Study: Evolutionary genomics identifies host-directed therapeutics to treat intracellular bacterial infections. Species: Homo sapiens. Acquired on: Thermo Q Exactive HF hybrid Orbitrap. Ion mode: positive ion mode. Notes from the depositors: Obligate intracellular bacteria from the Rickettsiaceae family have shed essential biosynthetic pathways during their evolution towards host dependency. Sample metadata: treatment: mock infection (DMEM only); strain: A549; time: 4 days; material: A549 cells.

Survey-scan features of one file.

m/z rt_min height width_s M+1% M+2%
226.951 0.42 2.5e7 2 - -
430.913 0.42 1.4e7 2 - -
362.926 0.42 1.2e7 2 - -
261.131 0.43 1.8e7 2 11 -
599.390 0.47 1.6e7 3 34 7
273.167 0.48 2.0e7 3 11 -
384.772 0.49 2.2e7 3 44 -
251.185 0.49 1.4e7 3 13 -
309.227 0.52 2.2e7 2 18 -
471.306 0.52 2.2e7 2 26 5
441.788 0.52 1.2e7 2 51 -
341.280 0.77 9.5e7 3 21 2
428.385 0.77 1.2e7 3 26 4
230.248 0.84 5.0e7 3 16 1
494.324 1.05 2.1e7 6 28 5
304.300 1.05 1.2e7 3 22 3
522.319 1.20 1.7e7 6 28 6
258.279 1.26 2.0e7 3 18 2
399.250 1.26 1.1e7 3 19 3
284.295 1.31 1.5e7 3 21 2
530.288 1.32 3.0e7 3 30 5
298.347 1.32 1.5e7 4 20 2
300.289 1.35 6.6e7 3 19 2
282.279 1.36 5.5e7 3 20 2
496.340 1.37 4.9e7 3 26 4
532.355 1.50 1.1e8 5 35 7
574.402 1.50 4.4e7 5 36 8
588.417 1.50 4.2e7 5 38 8
518.340 1.50 3.3e7 4 35 7
531.335 1.50 1.7e7 5 - -
509.279 1.50 1.5e7 5 33 7
496.340 1.51 1.8e8 3 27 5
504.324 1.51 1.3e8 4 33 6
487.297 1.51 2.5e7 4 31 6
560.386 1.51 1.5e7 5 34 7
675.522 1.51 1.2e7 5 43 11
522.355 1.53 1.1e8 3 30 5
302.305 1.54 1.6e7 3 18 -
332.331 1.58 1.9e7 3 27 3
524.335 1.58 1.7e7 3 29 5
529.399 1.64 9.0e7 3 28 5
522.356 1.65 3.1e7 5 31 6
480.345 1.72 3.0e7 3 26 4
550.350 1.75 4.2e7 3 29 5
482.360 1.77 8.7e7 3 27 5
438.298 1.78 3.2e7 3 24 4
286.310 1.81 2.4e7 4 20 2
326.378 1.89 1.2e7 3 24 3
508.376 1.94 1.4e7 4 30 5
502.316 2.00 1.4e7 3 33 7
530.348 2.00 1.4e7 3 36 8
529.357 2.19 1.8e7 4 35 4
524.371 2.30 7.1e7 3 29 6
482.324 2.37 2.2e7 4 26 5
508.377 2.60 1.4e7 4 30 5
408.293 2.62 3.2e7 4 28 3
510.392 2.68 1.4e7 4 30 5
466.329 2.70 1.5e7 4 26 4
408.308 2.96 1.8e7 3 26 3
431.384 2.96 1.5e7 3 27 4
228.196 2.96 1.2e7 3 15 1
408.308 3.09 1.2e7 2 24 3
431.384 3.09 1.2e7 2 26 4
370.368 3.38 1.4e7 3 25 3
494.361 3.39 1.3e7 3 31 4
391.284 3.52 1.5e8 2 27 4
478.389 3.52 5.3e7 3 33 6
492.405 3.52 5.2e7 3 32 6
803.543 3.52 2.2e7 2 60 16
436.342 3.52 2.1e7 3 28 4
413.266 3.52 1.0e8 3 26 4
884.544 3.72 3.1e7 3 57 18
673.528 3.80 1.8e7 3 42 10
762.600 3.85 1.2e7 4 47 12
398.399 3.89 1.5e7 3 25 4
676.491 3.98 2.0e7 7 41 10
776.579 4.04 3.5e7 3 48 12
676.491 4.07 1.5e7 4 38 10
702.506 4.15 6.3e7 15 42 11
608.465 4.17 1.9e7 3 36 8
838.559 4.19 7.0e7 4 51 15
634.480 4.19 4.1e7 3 37 9
728.522 4.19 1.2e8 11 46 12
1153.719 4.21 1.2e7 3 63 24
750.564 4.23 1.8e7 3 44 11
690.506 4.23 1.3e7 6 50 12
675.543 4.24 6.3e8 4 42 10
697.525 4.24 1.7e7 4 40 11
804.611 4.32 3.1e7 4 52 14
776.579 4.32 2.0e7 4 49 -
764.543 4.32 1.1e7 8 51 18
778.538 4.32 2.5e7 12 50 -
700.489 4.32 1.1e7 4 49 -
678.506 4.34 7.4e8 3 40 9
1356.005 4.34 3.5e7 3 80 33
1379.058 4.34 2.3e7 3 80 37
701.559 4.35 6.3e8 4 44 10
716.522 4.39 2.2e7 10 38 8
804.553 4.40 4.9e7 7 55 16
790.559 4.40 1.7e7 6 49 15
726.504 4.40 1.5e7 5 47 -
1408.036 4.43 9.1e7 3 87 39
704.522 4.43 1.6e9 9 43 -
707.531 4.43 3.2e7 9 14 -
575.503 4.43 1.1e7 5 43 10
876.559 4.44 3.4e7 4 53 17
852.559 4.44 3.3e7 6 46 23
677.559 4.45 4.0e7 3 43 12
754.537 4.46 1.6e8 4 45 12
902.575 4.48 6.7e7 5 59 18
625.519 4.50 1.2e7 5 43 16
706.528 4.50 1.6e8 9 - -
1434.052 4.50 1.0e8 5 87 41
692.522 4.53 1.5e7 4 45 -
734.496 4.54 4.9e7 5 47 12
301.792 4.54 1.2e7 6 - -
689.559 4.55 2.6e8 3 46 11
830.568 4.55 1.3e7 5 53 20
752.519 4.56 1.1e7 10 46 -
1460.068 4.58 1.6e8 4 93 43
730.538 4.58 2.3e9 10 46 12
760.512 4.59 4.5e7 10 48 -
692.522 4.62 6.3e7 3 43 11
780.553 4.65 1.4e8 12 53 -
1486.084 4.65 5.6e7 7 97 42
1511.087 4.65 1.4e7 10 - -
664.527 4.67 3.1e7 4 34 10
1510.084 4.67 1.7e7 10 - -
766.560 4.68 1.2e7 4 34 -
1448.069 4.69 1.2e7 3 97 44
738.506 4.70 5.3e7 4 49 13
808.574 4.71 1.9e7 7 - -
1512.098 4.73 2.2e7 12 97 54
756.553 4.74 8.8e8 12 46 12
688.491 4.74 4.3e7 4 38 -
792.574 4.76 4.8e7 6 43 -
904.590 4.76 2.8e7 6 - -
688.527 4.76 2.7e7 5 42 -
768.553 4.76 2.3e7 4 46 12
339.289 4.76 1.9e7 6 25 -
832.585 4.76 1.5e7 9 - -
690.543 4.77 8.6e7 8 41 10
775.548 4.77 1.2e7 6 54 16
786.527 4.78 1.3e7 12 - -
744.553 4.79 1.8e8 4 45 11
718.538 4.79 2.9e8 4 46 12
636.496 4.79 2.2e7 4 44 12
740.558 4.79 1.3e7 5 52 29
714.506 4.80 2.2e7 4 43 11
1474.084 4.80 1.5e7 4 84 46
878.575 4.81 6.0e7 4 50 16
794.571 4.81 1.4e7 6 42 13
601.519 4.82 1.4e7 5 55 -
861.549 4.82 1.1e7 5 56 -
1461.128 4.83 1.4e7 6 33 -
1433.104 4.83 1.3e7 3 104 52
703.575 4.84 3.2e9 5 44 10
1406.141 4.84 1.4e8 4 83 41
1459.120 4.87 2.9e7 6 94 -
1447.118 4.87 1.3e7 5 83 36
301.795 4.89 1.3e7 4 - -
1409.103 4.89 3.9e7 2 93 49
806.569 4.90 1.8e8 4 50 -
887.564 4.90 1.3e7 4 - -
764.559 4.91 2.3e7 4 55 -
764.522 4.91 1.9e7 5 57 14
627.535 4.91 1.5e7 4 42 14
1462.082 4.91 4.3e7 4 87 -
1512.098 4.91 2.3e7 3 93 -
836.543 4.92 2.1e7 3 63 24
854.575 4.92 1.9e7 3 41 -
1412.067 4.94 2.9e8 3 85 40
1488.099 4.94 4.9e7 3 96 43
1538.115 4.94 2.0e7 3 98 45
1422.089 4.94 1.8e7 3 76 55
1450.084 4.94 1.4e7 4 83 35
706.538 4.95 2.5e9 5 43 11
1438.083 4.95 8.6e7 3 88 43
716.558 4.96 1.3e8 5 43 9
738.646 4.96 4.7e7 4 43 10
770.569 4.96 4.7e7 5 49 13
790.573 4.96 2.7e7 3 55 -
714.542 4.96 2.3e7 5 47 -
782.569 4.96 4.5e8 4 47 14
832.584 4.96 1.8e8 4 52 16
690.543 4.96 9.7e7 3 44 9
729.590 4.96 7.9e7 2 45 12
742.574 4.96 4.7e7 4 43 -
808.581 4.96 4.4e7 6 55 20
678.543 4.96 3.7e7 3 47 13
792.587 4.96 2.9e7 3 43 -
740.558 4.96 1.7e7 3 39 -
702.542 4.96 1.1e7 2 29 -
766.574 4.98 8.0e7 3 50 15
732.553 4.98 4.0e9 6 47 12
904.591 4.98 8.6e7 6 50 16
732.913 4.99 1.2e7 4 43 -
1498.121 5.00 1.1e7 3 90 55
1464.099 5.00 5.7e8 4 90 43
732.492 5.02 2.1e7 6 47 -
762.527 5.03 9.9e7 4 43 -
1494.066 5.03 1.3e7 4 120 69
880.589 5.04 1.8e7 8 51 17
301.788 5.04 1.3e7 2 - -
782.569 5.06 4.5e8 4 49 14
1514.115 5.06 4.6e7 7 91 -
1540.130 5.06 3.3e7 6 98 -
764.527 5.06 1.8e7 5 44 -
766.558 5.07 1.8e7 3 50 -
577.519 5.07 1.2e7 4 42 -
705.590 5.08 1.6e8 4 45 10
812.543 5.08 3.3e7 4 53 -
1490.115 5.09 1.8e8 8 92 45
722.512 5.10 3.3e7 5 49 -
808.585 5.15 1.5e8 8 50 -
700.572 5.15 1.7e7 4 55 11
790.575 5.15 2.8e7 4 54 -
1521.090 5.15 1.1e7 9 77 48
790.539 5.16 2.1e7 6 - -
748.528 5.16 1.7e7 5 50 -
301.792 5.16 1.6e7 3 - -
1566.146 5.16 1.5e7 5 92 -
758.569 5.17 3.2e9 5 47 12
1516.131 5.17 2.0e8 4 101 50
740.559 5.17 3.3e7 4 49 -
704.558 5.17 2.4e7 4 42 -
788.543 5.20 7.2e7 7 49 -
816.590 5.20 2.1e7 5 50 -
1448.075 5.20 2.0e7 3 - -
717.591 5.20 1.7e7 4 53 15
690.507 5.20 9.4e7 4 41 10
770.568 5.20 3.0e7 5 52 -
1449.097 5.20 1.8e7 3 43 -
1542.146 5.21 6.1e7 6 105 52
1498.085 5.21 1.4e7 5 106 -
690.543 5.22 1.5e8 4 43 -
730.574 5.22 1.3e7 6 44 -
740.522 5.24 1.6e8 4 48 13
784.585 5.25 1.1e9 13 49 13
792.589 5.25 2.0e8 4 54 16
720.553 5.25 1.2e8 4 47 11
1568.161 5.25 2.5e7 4 84 40
930.606 5.25 1.3e7 4 53 -
716.523 5.26 1.6e8 10 43 12
796.584 5.26 3.0e7 5 50 14
1524.109 5.26 1.3e7 9 - -
742.574 5.26 1.6e8 15 47 -
880.591 5.26 3.4e7 4 52 20
603.535 5.26 1.2e7 5 44 15
834.600 5.27 5.2e7 11 53 -
1500.130 5.27 1.8e7 5 89 -
1474.103 5.27 1.4e7 6 94 -
906.606 5.28 6.1e7 6 52 17
692.559 5.30 4.5e8 5 43 11
818.605 5.30 7.5e7 5 55 18
1450.123 5.30 1.4e7 5 93 44
629.550 5.30 1.2e7 6 - -
766.538 5.30 2.2e8 5 48 13
753.613 5.30 1.9e8 4 44 12
1525.112 5.30 1.3e7 8 - -
752.607 5.31 1.4e7 4 - -
766.574 5.32 2.4e8 4 50 -
746.569 5.32 4.7e8 5 45 12
1550.144 5.33 1.2e7 10 - -
1526.148 5.33 1.1e7 13 - -
860.616 5.34 2.1e7 5 43 20
1504.143 5.34 1.7e7 8 83 -
1530.153 5.34 1.4e7 7 100 -
776.545 5.34 1.2e7 8 50 16
748.527 5.35 2.6e8 4 50 13
792.590 5.37 1.3e8 5 50 -
1476.136 5.37 2.1e7 8 87 48
1532.102 5.37 1.2e7 3 79 49
698.512 5.37 8.2e7 4 43 11
814.559 5.37 2.9e7 6 46 -
1436.139 5.38 3.5e7 4 77 38
716.559 5.39 4.9e8 5 45 -
1502.151 5.39 3.3e7 4 84 -
772.585 5.39 2.1e8 8 55 14
774.543 5.39 4.8e7 5 49 -
1434.126 5.39 2.7e7 3 84 -
742.538 5.40 4.1e7 12 - -
1486.157 5.40 2.5e7 6 77 50
1484.143 5.40 1.1e7 2 108 -
810.600 5.43 2.2e8 15 51 17
768.590 5.43 7.2e8 4 50 14
629.550 5.43 6.4e7 5 44 9
743.541 5.43 1.9e7 11 25 -
889.580 5.44 5.3e7 5 53 17
906.606 5.45 2.9e8 5 53 17
794.605 5.46 3.8e8 5 53 14
750.543 5.47 2.3e7 4 46 12
1512.173 5.48 3.0e7 4 79 41
718.574 5.49 2.0e9 5 45 11
1436.141 5.49 9.1e7 3 89 42
301.789 5.49 1.3e7 6 - -
1502.152 5.50 3.3e7 4 91 -
1462.157 5.51 3.9e7 4 91 41
820.621 5.51 2.0e7 5 58 -
706.574 5.51 1.8e7 5 50 12
731.606 5.52 1.0e8 5 47 12
834.600 5.52 5.4e7 4 48 -
674.512 5.52 5.3e7 4 43 10
1442.094 5.52 3.7e7 3 87 49
798.600 5.52 2.5e7 8 52 14
1528.167 5.52 2.0e7 5 83 -
744.590 5.52 5.6e8 10 48 13
1508.103 5.52 1.5e7 4 114 -
724.527 5.53 6.5e8 5 45 12
704.559 5.53 1.2e7 4 53 -
1452.138 5.54 2.1e7 3 86 43
814.559 5.54 1.4e7 5 46 17
1448.047 5.54 4.5e7 4 92 49
1518.146 5.54 1.9e7 3 104 -
1478.151 5.55 3.7e7 4 92 48
1468.129 5.56 8.5e7 4 92 46
1458.089 5.56 7.0e7 3 89 45
836.615 5.56 3.0e7 6 54 18
734.569 5.57 1.8e9 4 45 11
756.590 5.57 1.7e7 4 52 -
1544.161 5.57 1.7e7 4 101 -
1474.063 5.57 1.2e7 3 95 47
770.605 5.58 9.1e7 6 49 10
882.606 5.58 1.4e7 5 48 15
750.543 5.58 1.5e8 4 51 13
1484.104 5.58 4.3e7 3 88 43
1504.167 5.58 2.1e7 4 109 48
1494.146 5.59 1.2e8 3 91 45
730.574 5.59 1.5e7 4 43 -
920.622 5.59 1.2e7 3 50 -
1510.120 5.61 3.0e7 3 93 47
706.574 5.61 1.3e7 4 40 -
760.585 5.63 3.9e9 7 47 13
1520.162 5.63 3.7e8 5 96 49
790.559 5.65 9.9e7 13 49 -
1550.133 5.65 2.9e7 4 99 51
1546.178 5.69 1.8e8 4 97 48
700.528 5.70 3.1e7 8 45 -
810.600 5.71 1.3e8 4 51 -
712.527 5.71 1.2e7 4 46 12
732.590 5.72 3.9e7 11 - -
790.611 5.72 1.3e7 6 13 -
792.555 5.73 3.3e7 5 53 -
1572.193 5.73 1.6e8 5 96 47
742.538 5.73 4.4e7 5 45 15
1528.133 5.73 1.1e7 6 108 -
786.600 5.74 3.2e9 7 50 13
836.616 5.74 3.9e7 9 59 21
301.795 5.74 1.7e7 4 - -
744.590 5.75 9.5e7 5 49 11
538.519 5.75 5.5e7 5 38 8
1557.203 5.75 1.7e7 6 - -
520.509 5.75 2.7e7 5 42 10
1530.185 5.75 1.4e7 8 106 52
771.609 5.77 7.3e7 7 25 -
1536.130 5.77 1.3e7 5 134 64
692.522 5.77 1.6e7 5 48 14
862.632 5.77 1.2e7 15 - -
1556.198 5.78 1.7e7 8 - -
750.543 5.79 1.1e8 5 45 -
748.585 5.79 6.8e7 6 54 -
908.621 5.79 2.1e7 5 51 19
1554.170 5.79 1.3e7 6 107 -
768.590 5.80 1.5e8 4 50 -
818.607 5.80 2.5e7 4 65 -
727.546 5.81 2.9e7 6 - -
816.574 5.81 2.0e7 9 56 -
812.616 5.81 4.8e8 6 52 14
758.605 5.81 2.8e7 9 54 -
798.632 5.81 1.3e7 5 - -
733.592 5.83 1.8e7 5 20 -
726.543 5.83 6.8e7 6 - -
776.559 5.83 1.9e7 8 - -
1504.140 5.84 2.9e7 4 93 47
1436.064 5.84 2.1e7 3 88 44
1530.163 5.84 1.5e7 8 108 -
718.539 5.85 4.5e8 4 42 11
794.605 5.85 8.6e7 6 52 -
738.543 5.85 1.9e7 5 47 -
774.600 5.85 1.6e8 13 50 -
798.596 5.85 1.7e7 4 53 -
577.519 5.85 1.5e7 4 37 12
301.794 5.85 1.2e7 13 - -
718.574 5.87 4.0e8 5 47 -
1486.084 5.87 3.8e7 4 90 42
1554.146 5.87 1.7e7 4 95 -
768.554 5.89 7.5e8 5 48 13
820.621 5.89 4.5e7 6 56 -
627.535 5.89 1.2e7 5 45 13
1536.100 5.90 6.3e7 4 99 39
934.638 5.90 1.3e7 6 61 16
1539.149 5.90 1.3e7 5 - -
770.605 5.91 4.3e8 10 49 -
1512.103 5.91 4.5e7 4 94 36
822.636 5.92 2.6e7 6 - -
794.569 5.92 1.8e7 6 - -
744.590 5.93 8.3e8 5 48 -
744.554 5.93 2.7e8 7 46 12
1488.145 5.93 2.7e7 3 105 -
1540.199 5.93 1.1e7 6 91 -
